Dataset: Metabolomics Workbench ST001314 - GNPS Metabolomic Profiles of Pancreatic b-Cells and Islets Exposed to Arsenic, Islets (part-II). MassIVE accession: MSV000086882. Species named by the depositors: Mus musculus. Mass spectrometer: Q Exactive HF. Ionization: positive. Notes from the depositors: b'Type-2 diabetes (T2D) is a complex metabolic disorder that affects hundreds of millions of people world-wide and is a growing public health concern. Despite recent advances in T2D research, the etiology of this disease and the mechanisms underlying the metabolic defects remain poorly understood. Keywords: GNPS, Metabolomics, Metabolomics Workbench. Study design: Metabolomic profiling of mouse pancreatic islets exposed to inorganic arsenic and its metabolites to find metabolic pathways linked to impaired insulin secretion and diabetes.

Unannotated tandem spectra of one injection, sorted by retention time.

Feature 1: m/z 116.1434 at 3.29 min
70.0653 : 2
71.9520 : 3
74.0963 : 3
84.9596 : 100
88.0757 : 2
102.9701 : 16
116.1432 : 11

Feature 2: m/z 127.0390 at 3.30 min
80.9925 : 3
95.0077 : 5
97.0067 : 3
99.0033 : 21
109.0277 : 3
111.0224 : 5
113.0187 : 100

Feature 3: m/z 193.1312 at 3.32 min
72.9370 : 37
90.9474 : 41
116.9773 : 60
132.9692 : 92
135.0441 : 100
147.9655 : 58
150.9773 : 43
160.9652 : 71
164.9792 : 47
178.9719 : 84

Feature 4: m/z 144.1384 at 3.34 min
56.9651 : 6
62.0601 : 17
84.9596 : 100
98.9865 : 19
102.9702 : 17
116.9968 : 18
120.9817 : 5
130.9814 : 18
135.0078 : 18
144.1377 : 4

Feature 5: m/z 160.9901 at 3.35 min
96.9373 : 31
98.9587 : 21
114.9485 : 25
115.0139 : 17
116.9653 : 25
118.9615 : 18
132.9556 : 30
132.9806 : 29
146.9932 : 97
159.0136 : 100

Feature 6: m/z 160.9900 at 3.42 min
92.9496 : 18
96.9377 : 30
114.9484 : 22
115.0148 : 19
116.9653 : 21
132.9560 : 28
132.9802 : 27
146.9729 : 20
146.9932 : 95
159.0132 : 100

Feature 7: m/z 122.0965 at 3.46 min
63.0659 : 4
72.9368 : 6
79.0543 : 6
85.9632 : 6
86.9545 : 5
95.0486 : 9
105.0328 : 8
122.0966 : 100

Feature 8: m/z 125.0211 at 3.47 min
78.0908 : 3
88.9525 : 36
93.0119 : 9
97.0071 : 19
97.0759 : 5
106.9627 : 8
111.0231 : 100

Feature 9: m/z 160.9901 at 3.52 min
96.9378 : 33
98.9593 : 22
114.9486 : 23
115.0149 : 24
116.9655 : 28
132.9561 : 36
132.9813 : 26
146.9733 : 19
146.9939 : 100
159.0138 : 100

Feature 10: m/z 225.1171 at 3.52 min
84.9599 : 6
134.0903 : 12
136.0702 : 5
161.1018 : 7
162.0850 : 24
179.1114 : 100
194.9598 : 7
206.9645 : 4
210.9517 : 9
225.1159 : 46

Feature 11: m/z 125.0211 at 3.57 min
78.9977 : 4
79.0545 : 7
83.0497 : 4
88.9524 : 31
92.9002 : 5
93.0128 : 14
97.0074 : 21
97.0641 : 8
106.9622 : 5
111.0231 : 100

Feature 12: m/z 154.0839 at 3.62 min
84.9595 : 40
85.9630 : 29
86.9540 : 9
90.9032 : 13
90.9475 : 15
99.0032 : 11
113.0187 : 100
122.0578 : 11
140.9401 : 12
141.0131 : 57

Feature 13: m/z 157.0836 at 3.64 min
84.9597 : 17
88.9525 : 83
92.9496 : 11
106.9628 : 15
112.9660 : 12
114.9714 : 10
128.9865 : 16
129.9855 : 9
143.0007 : 12
157.0823 : 100

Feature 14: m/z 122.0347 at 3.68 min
88.9531 : 31
93.0124 : 11
96.0438 : 14
97.0073 : 23
111.0231 : 100
112.0390 : 7

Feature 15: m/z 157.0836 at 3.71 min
84.9595 : 17
88.9525 : 100
92.9496 : 17
106.9631 : 17
112.9657 : 13
114.9711 : 12
128.9864 : 19
129.9861 : 12
142.9377 : 11
143.0010 : 13

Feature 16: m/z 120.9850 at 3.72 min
79.0542 : 54
85.9627 : 63
104.0708 : 63
105.0336 : 100

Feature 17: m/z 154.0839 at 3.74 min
84.9596 : 39
85.9630 : 28
86.9542 : 10
90.9034 : 11
90.9476 : 14
99.0032 : 12
113.0188 : 100
123.0029 : 10
140.9402 : 12
141.0132 : 58

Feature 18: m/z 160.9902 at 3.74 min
96.9374 : 34
114.9483 : 25
115.0145 : 26
116.9654 : 28
129.0311 : 22
132.9561 : 33
132.9806 : 25
146.9728 : 24
146.9932 : 94
159.0137 : 100

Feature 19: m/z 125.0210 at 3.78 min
88.9524 : 32
92.9501 : 5
93.0123 : 13
97.0080 : 19
97.0276 : 4
97.0644 : 4
106.9624 : 5
108.0455 : 3
111.0234 : 100
125.0197 : 6

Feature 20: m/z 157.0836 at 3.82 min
84.9596 : 20
88.9525 : 100
92.9494 : 16
106.9633 : 19
112.9657 : 13
128.9868 : 19
129.9858 : 11
142.9379 : 11
143.0015 : 16
157.0852 : 19

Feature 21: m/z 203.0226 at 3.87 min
56.9650 : 4
86.0961 : 4
132.1013 : 4
156.9834 : 6
158.9888 : 4
170.9918 : 14
174.9889 : 15
185.0067 : 11
189.0037 : 100
193.0021 : 5

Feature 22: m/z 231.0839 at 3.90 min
84.9592 : 5
183.9122 : 14
184.9691 : 5
188.9239 : 4
198.9858 : 11
201.9225 : 8
203.0213 : 4
203.9379 : 4
217.9543 : 8
231.0836 : 100

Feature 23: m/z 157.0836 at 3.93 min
84.9593 : 18
88.9524 : 100
92.9003 : 10
92.9497 : 18
106.9629 : 19
114.9708 : 12
128.9862 : 18
129.9858 : 10
142.9378 : 10
143.0009 : 14

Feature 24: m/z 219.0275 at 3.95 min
84.9593 : 7
154.9384 : 6
172.9487 : 11
175.0011 : 19
186.9964 : 14
190.9952 : 16
203.1426 : 6
205.0108 : 100
206.9786 : 6
219.0247 : 10

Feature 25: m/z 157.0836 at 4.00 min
84.9596 : 16
88.9525 : 100
92.9003 : 10
92.9496 : 18
106.9634 : 21
112.9660 : 11
128.9865 : 15
129.9860 : 10
142.9378 : 10
143.0003 : 11

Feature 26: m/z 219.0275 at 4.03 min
84.9599 : 6
154.9406 : 6
172.9505 : 11
175.0009 : 16
186.9971 : 13
187.0305 : 5
190.9579 : 5
190.9970 : 17
205.0107 : 100
219.0244 : 10

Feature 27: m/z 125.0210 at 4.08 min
78.9969 : 4
79.0546 : 3
88.9527 : 19
93.0125 : 11
97.0073 : 18
97.0639 : 5
97.0769 : 4
108.0447 : 3
110.9965 : 3
111.0232 : 100

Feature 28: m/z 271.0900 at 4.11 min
84.9598 : 19
200.9181 : 24
201.9148 : 8
218.9264 : 7
228.9142 : 15
238.9468 : 6
246.9218 : 8
256.9064 : 25
257.9056 : 15
271.0888 : 100

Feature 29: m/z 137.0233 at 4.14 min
74.0963 : 64
84.9596 : 100
88.9525 : 42
97.0639 : 3
102.9699 : 23
106.9633 : 7
111.0230 : 13
114.0891 : 11
120.9798 : 5
125.0383 : 3

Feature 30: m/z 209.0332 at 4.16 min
84.9596 : 100
98.9861 : 10
102.9703 : 14
144.9907 : 19
145.9661 : 10
149.0118 : 9
163.0026 : 47
163.9767 : 8
177.0075 : 8
177.9658 : 7

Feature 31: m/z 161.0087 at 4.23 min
96.9378 : 37
114.9483 : 25
115.0146 : 33
116.9652 : 19
129.0310 : 23
132.9570 : 36
132.9809 : 22
146.9955 : 93
159.0135 : 100
161.0103 : 64

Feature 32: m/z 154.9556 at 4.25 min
84.9596 : 7
86.9537 : 6
90.9033 : 8
95.0084 : 5
99.0033 : 10
104.9630 : 5
113.0188 : 100
123.0025 : 7
140.9406 : 9
141.0132 : 55

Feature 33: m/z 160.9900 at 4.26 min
96.9377 : 35
114.9480 : 26
115.0146 : 34
116.9657 : 25
129.0309 : 26
132.9566 : 37
132.9809 : 20
146.9733 : 23
146.9938 : 88
159.0135 : 100

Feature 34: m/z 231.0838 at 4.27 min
84.9594 : 11
183.9115 : 25
184.9691 : 9
185.0107 : 10
198.9881 : 24
201.9222 : 12
203.0229 : 15
217.0361 : 11
217.9528 : 15
231.0837 : 100

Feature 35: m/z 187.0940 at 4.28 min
80.9450 : 23
116.9660 : 37
130.9815 : 14
131.9532 : 14
141.0137 : 12
144.9978 : 36
154.9845 : 14
159.9843 : 18
172.9921 : 100
187.0930 : 44

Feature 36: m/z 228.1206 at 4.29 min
70.0652 : 18
168.9254 : 23
183.9119 : 76
186.9352 : 27
196.9195 : 62
201.9212 : 47
203.9378 : 48
214.9275 : 57
219.9324 : 24
228.1230 : 100

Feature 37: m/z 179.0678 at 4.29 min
72.9367 : 21
84.9596 : 35
90.9477 : 43
104.9630 : 52
118.9423 : 31
122.9738 : 23
132.9588 : 32
136.9533 : 35
150.9704 : 34
179.0642 : 100

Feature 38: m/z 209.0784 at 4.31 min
84.9596 : 100
98.9866 : 10
102.9696 : 17
144.9935 : 18
145.9668 : 9
149.0127 : 8
163.0028 : 47
163.9774 : 9
177.0068 : 8
209.0792 : 26

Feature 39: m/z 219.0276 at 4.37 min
84.9597 : 6
156.9909 : 5
169.0178 : 4
172.9492 : 11
175.0011 : 18
187.0000 : 12
187.0332 : 16
190.9948 : 19
203.1425 : 6
205.0103 : 100

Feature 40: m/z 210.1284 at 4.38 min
122.0899 : 4
148.1057 : 8
149.0787 : 14
150.0851 : 52
151.0912 : 22
163.1169 : 5
164.1237 : 5
191.0892 : 26
192.0955 : 100
193.1016 : 45

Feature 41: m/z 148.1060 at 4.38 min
84.9596 : 30
97.0076 : 1
102.9700 : 6
106.9918 : 1
111.0231 : 3
120.0913 : 1
120.9804 : 1
121.0826 : 13
125.0023 : 2
148.1056 : 100

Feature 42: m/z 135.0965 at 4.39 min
84.9596 : 99
102.9704 : 5
120.0759 : 3
135.0968 : 100

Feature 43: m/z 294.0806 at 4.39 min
56.9650 : 6
178.0473 : 7
179.0536 : 7
196.0583 : 6
248.0762 : 9
265.0793 : 38
266.0854 : 100
283.0898 : 14
284.0960 : 35
294.0806 : 6

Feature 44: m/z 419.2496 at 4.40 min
148.1052 : 3
149.0786 : 5
150.0851 : 22
151.0912 : 10
164.1234 : 3
191.0892 : 26
192.0955 : 100
193.1015 : 49
210.1283 : 73
211.1306 : 3

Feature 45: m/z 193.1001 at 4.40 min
84.9597 : 5
123.0959 : 6
124.0999 : 12
148.1043 : 5
149.1101 : 4
150.0854 : 11
150.1156 : 19
151.0909 : 30
152.0941 : 100
175.0881 : 5

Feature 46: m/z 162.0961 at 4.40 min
72.9371 : 22
74.9527 : 23
88.9683 : 49
104.9633 : 100
105.9346 : 22
118.9424 : 18
132.9580 : 35
136.1055 : 70
137.1117 : 89
150.9685 : 22

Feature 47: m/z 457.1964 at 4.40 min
248.0752 : 13
265.0793 : 62
266.0853 : 100
267.0910 : 30
283.0906 : 20
284.0958 : 31
438.1566 : 11
439.1637 : 14
455.1811 : 16
457.1910 : 27

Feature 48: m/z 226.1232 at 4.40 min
134.0900 : 12
135.0961 : 7
136.0691 : 7
161.1040 : 6
162.0835 : 28
163.0903 : 13
179.1113 : 53
180.1176 : 100
181.1245 : 4
226.1230 : 59

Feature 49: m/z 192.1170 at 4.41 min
123.0960 : 13
149.1114 : 18
150.0853 : 6
151.0907 : 100
152.0941 : 3
174.0848 : 4
175.0903 : 2

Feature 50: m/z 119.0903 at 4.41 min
78.9966 : 2
84.9597 : 100
88.9526 : 5
93.0659 : 4
94.0731 : 9
95.0789 : 5
102.9701 : 8
104.9476 : 4
105.0333 : 2
111.0234 : 5

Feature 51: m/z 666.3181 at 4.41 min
192.0956 : 22
210.1280 : 20
265.0795 : 55
266.0859 : 75
267.0926 : 26
284.0962 : 22
455.1868 : 25
456.1895 : 75
457.1962 : 100
458.1956 : 18

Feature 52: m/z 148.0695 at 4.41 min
84.9596 : 100
102.9700 : 5
106.9916 : 6
111.0232 : 5
120.0743 : 4
120.0905 : 6
121.0825 : 78
125.0022 : 4

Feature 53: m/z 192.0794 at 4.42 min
122.0901 : 14
147.0971 : 2
148.1056 : 18
150.0850 : 100
151.0907 : 9
173.0790 : 3
174.0842 : 3

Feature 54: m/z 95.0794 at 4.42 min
67.0539 : 23
95.0784 : 100

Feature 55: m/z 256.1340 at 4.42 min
84.9592 : 13
124.0905 : 12
135.0963 : 12
150.0849 : 100
151.0912 : 52
162.1072 : 13
196.9202 : 12
208.1122 : 27
214.9324 : 12
242.9285 : 51

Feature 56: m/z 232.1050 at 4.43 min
84.9599 : 61
156.9943 : 44
175.0029 : 56
187.0282 : 100
205.0065 : 40
205.0411 : 52
215.0818 : 71
216.0868 : 44
218.9910 : 42
219.0264 : 76

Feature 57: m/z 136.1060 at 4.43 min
84.9592 : 4
85.9624 : 4
86.9540 : 2
91.0539 : 1
102.9481 : 1
104.9621 : 2
120.0761 : 5
121.0819 : 3
136.1057 : 100

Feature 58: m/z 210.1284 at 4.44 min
148.1048 : 8
149.0783 : 15
149.1077 : 5
150.0588 : 4
150.0850 : 55
151.0907 : 24
164.1220 : 6
191.0893 : 24
192.0952 : 100
193.1013 : 43

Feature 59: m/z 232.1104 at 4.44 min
96.0050 : 10
97.0113 : 5
183.9126 : 16
186.0829 : 6
187.0269 : 7
187.0858 : 6
199.9417 : 7
214.0770 : 7
215.0819 : 7
232.1102 : 100

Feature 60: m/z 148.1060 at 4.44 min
84.9596 : 100
88.0757 : 3
97.0073 : 2
102.9700 : 8
106.9918 : 4
111.0232 : 7
121.0284 : 2
121.0833 : 14
125.0030 : 4
148.1056 : 62

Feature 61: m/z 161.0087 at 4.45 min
96.9374 : 42
114.9480 : 29
115.0144 : 41
116.9650 : 22
129.0305 : 30
132.9572 : 46
146.9732 : 24
146.9940 : 96
159.0134 : 100
161.0103 : 60

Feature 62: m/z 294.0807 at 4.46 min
84.9596 : 36
174.9000 : 30
192.9135 : 30
236.8768 : 31
248.9010 : 64
265.0804 : 34
266.0855 : 100
266.9134 : 48
279.9168 : 26
284.0976 : 45

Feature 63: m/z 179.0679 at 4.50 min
84.9598 : 29
90.9476 : 32
104.9634 : 37
118.9432 : 26
119.0183 : 16
122.9742 : 15
132.9584 : 25
136.9529 : 22
150.9680 : 27
179.0642 : 100

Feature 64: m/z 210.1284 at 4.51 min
148.1058 : 7
149.0786 : 11
149.1112 : 4
150.0851 : 45
151.0913 : 21
163.1153 : 5
164.1222 : 4
191.0892 : 28
192.0956 : 100
193.1014 : 45

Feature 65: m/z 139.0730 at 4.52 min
74.0964 : 96
84.9596 : 100
88.9526 : 39
96.0785 : 5
102.9703 : 17
106.9632 : 8
111.0234 : 15
114.0889 : 18
120.9809 : 5
125.0392 : 4

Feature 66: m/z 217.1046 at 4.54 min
84.9598 : 2
157.0834 : 3
173.0056 : 5
185.0084 : 13
189.0003 : 6
198.9858 : 2
199.0213 : 2
202.9646 : 4
203.0176 : 33
217.1045 : 100

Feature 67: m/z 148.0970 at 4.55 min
84.9597 : 100
88.0756 : 3
97.0073 : 3
102.9702 : 18
106.9919 : 2
111.0233 : 7
120.9806 : 5
121.0253 : 3
125.0024 : 5
139.0174 : 2

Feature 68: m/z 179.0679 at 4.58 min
72.9374 : 15
84.9599 : 27
90.9476 : 36
104.9632 : 43
118.9425 : 28
119.0183 : 18
132.9553 : 31
136.9529 : 25
150.9688 : 31
179.0640 : 100

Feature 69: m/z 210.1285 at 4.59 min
122.0899 : 4
148.1058 : 8
149.0786 : 11
150.0849 : 45
151.0912 : 20
163.1172 : 4
164.1231 : 4
191.0890 : 26
192.0955 : 100
193.1014 : 46

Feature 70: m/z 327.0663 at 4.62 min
98.9840 : 16
174.9920 : 5
194.9965 : 4
213.0080 : 100
214.0115 : 4
327.0656 : 80

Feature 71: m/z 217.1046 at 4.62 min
84.9590 : 3
154.9949 : 2
173.0058 : 6
185.0082 : 15
189.0005 : 8
189.0430 : 3
199.0224 : 3
202.9646 : 4
203.0180 : 48
217.1043 : 100

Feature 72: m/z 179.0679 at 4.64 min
74.9526 : 5
84.9600 : 8
90.9479 : 9
104.9637 : 10
118.9431 : 7
119.0186 : 6
132.9561 : 10
136.9521 : 6
150.9686 : 7
179.0668 : 100

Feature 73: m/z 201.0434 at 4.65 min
106.9440 : 23
108.9590 : 39
132.9027 : 12
144.0137 : 28
144.9973 : 40
154.9652 : 36
159.0129 : 94
172.9499 : 18
186.9660 : 22
187.0200 : 100

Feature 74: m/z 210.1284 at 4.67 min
145.9660 : 6
148.1048 : 7
149.0794 : 12
150.0850 : 45
151.0394 : 6
151.0910 : 22
163.9743 : 6
191.0893 : 24
192.0959 : 100
193.1014 : 43

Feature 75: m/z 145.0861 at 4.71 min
56.9649 : 4
84.9596 : 100
98.9865 : 16
99.0438 : 3
102.9702 : 17
116.9971 : 16
120.9805 : 5
130.9817 : 5
135.0078 : 14

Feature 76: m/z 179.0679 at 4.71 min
72.9370 : 15
84.9597 : 26
90.9475 : 33
104.9634 : 33
118.9427 : 20
119.0184 : 17
132.9587 : 21
136.9527 : 23
150.9684 : 26
179.0650 : 100

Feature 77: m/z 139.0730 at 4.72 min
74.0963 : 100
84.9595 : 95
88.9524 : 47
102.9701 : 16
106.9632 : 5
111.0233 : 12
114.0886 : 25
120.9810 : 6
125.0402 : 6
139.0741 : 6

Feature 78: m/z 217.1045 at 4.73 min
84.9595 : 4
157.0173 : 3
173.0058 : 6
175.0286 : 3
185.0077 : 17
189.0012 : 9
199.0201 : 3
202.9638 : 6
203.0175 : 50
217.1044 : 100

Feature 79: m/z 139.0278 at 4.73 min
74.0964 : 73
84.9597 : 100
88.9525 : 49
96.0780 : 6
102.9701 : 23
106.9632 : 7
111.0229 : 12
114.0892 : 11
120.9801 : 6
125.0404 : 4

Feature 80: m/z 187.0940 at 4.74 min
80.9451 : 25
116.9662 : 33
130.9815 : 15
131.9531 : 14
141.0137 : 15
144.9972 : 36
154.9847 : 15
159.9847 : 18
172.9920 : 100
187.0936 : 87

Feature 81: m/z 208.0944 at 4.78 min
84.9596 : 100
98.9866 : 8
102.9697 : 17
144.9934 : 18
149.0586 : 7
163.0028 : 44
191.0892 : 7
192.0958 : 9
193.9732 : 8
208.0939 : 81

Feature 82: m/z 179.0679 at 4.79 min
72.9370 : 15
84.9596 : 32
90.9479 : 28
104.9630 : 34
118.9429 : 21
119.0182 : 17
132.9586 : 25
136.9534 : 23
150.9679 : 22
179.0641 : 100

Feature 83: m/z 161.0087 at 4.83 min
96.9377 : 39
114.9482 : 27
115.0147 : 43
116.9653 : 25
129.0304 : 40
132.9571 : 42
146.9729 : 30
146.9931 : 84
159.0134 : 100
161.0101 : 48

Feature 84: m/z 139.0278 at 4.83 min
74.0964 : 62
84.9596 : 100
88.9525 : 48
97.0645 : 3
102.9702 : 18
106.9635 : 10
111.0234 : 14
114.0889 : 13
120.9811 : 7
125.0390 : 7

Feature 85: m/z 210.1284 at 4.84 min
145.9663 : 14
149.0797 : 13
150.0852 : 40
150.9693 : 11
151.0400 : 16
151.0917 : 18
163.9758 : 18
191.0886 : 22
192.0958 : 100
193.1014 : 45

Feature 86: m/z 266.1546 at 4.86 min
136.1062 : 10
137.1120 : 25
149.1129 : 8
150.0851 : 45
151.0912 : 38
192.0952 : 99
193.1018 : 100
219.1422 : 7
237.9103 : 9
247.1376 : 10

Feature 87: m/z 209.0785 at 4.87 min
84.9596 : 100
98.9864 : 10
102.9699 : 16
144.9935 : 18
150.0847 : 9
163.0024 : 42
163.9769 : 8
191.0889 : 12
192.0967 : 23
209.0781 : 56

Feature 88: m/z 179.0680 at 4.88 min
72.9369 : 14
84.9597 : 28
90.9477 : 27
104.9632 : 30
118.9428 : 20
119.0180 : 20
132.9589 : 21
136.9529 : 20
150.9687 : 23
179.0645 : 100

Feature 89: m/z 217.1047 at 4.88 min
84.9593 : 5
154.9955 : 4
173.0072 : 9
185.0070 : 18
189.0011 : 12
189.0411 : 3
199.0229 : 5
202.9646 : 8
203.0170 : 52
217.1046 : 100

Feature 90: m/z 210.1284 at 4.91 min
84.9595 : 20
145.9661 : 25
150.0848 : 42
150.9693 : 19
151.0387 : 27
151.0922 : 19
163.9758 : 28
191.0891 : 28
192.0963 : 100
193.1014 : 39

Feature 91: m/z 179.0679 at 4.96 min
84.9597 : 27
90.9477 : 27
104.9632 : 28
118.9424 : 18
119.0179 : 16
122.9735 : 13
132.9586 : 17
136.9533 : 21
150.9682 : 24
179.0646 : 100

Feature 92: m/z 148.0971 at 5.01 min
84.9596 : 100
88.0758 : 3
102.9701 : 16
106.9919 : 2
111.0232 : 6
120.9808 : 5
121.0270 : 2
125.0022 : 4

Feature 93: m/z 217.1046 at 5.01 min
84.9596 : 4
154.9961 : 3
170.9901 : 3
173.0065 : 7
185.0072 : 20
189.0014 : 13
199.0219 : 6
202.9644 : 7
203.0164 : 60
217.1044 : 100

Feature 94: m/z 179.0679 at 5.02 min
84.9597 : 28
90.9476 : 26
104.9631 : 32
118.9429 : 17
119.0185 : 22
132.9587 : 22
136.9530 : 17
150.9680 : 21
159.0139 : 15
179.0642 : 100

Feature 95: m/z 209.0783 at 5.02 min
84.9595 : 100
98.9868 : 8
102.9702 : 14
120.9805 : 6
144.9938 : 19
149.0128 : 7
163.0022 : 40
177.0087 : 8
192.0977 : 10
209.0782 : 52

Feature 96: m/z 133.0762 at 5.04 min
56.9424 : 11
68.9823 : 5
72.9373 : 7
74.9527 : 7
90.9477 : 12
102.9477 : 5
104.9634 : 18
118.9423 : 6
119.0177 : 6
133.0760 : 100

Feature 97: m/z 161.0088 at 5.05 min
96.9377 : 48
114.9485 : 29
115.0144 : 56
116.9656 : 29
129.0306 : 49
132.9571 : 45
146.9733 : 29
146.9936 : 89
159.0135 : 100
161.0099 : 48

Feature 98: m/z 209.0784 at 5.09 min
84.9596 : 100
98.9865 : 9
102.9704 : 15
144.9942 : 19
149.0131 : 8
163.0025 : 46
177.0092 : 7
181.0104 : 7
192.0971 : 6
209.0784 : 51

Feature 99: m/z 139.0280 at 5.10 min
74.0963 : 70
84.9597 : 100
88.9526 : 53
97.0646 : 5
102.9702 : 21
106.9627 : 10
111.0231 : 19
114.0891 : 13
120.9806 : 6
125.0383 : 8

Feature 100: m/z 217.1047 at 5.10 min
84.9595 : 6
154.9950 : 4
173.0062 : 9
185.0068 : 18
189.0004 : 14
199.0210 : 4
202.9648 : 6
203.0163 : 61
204.0175 : 4
217.1045 : 100
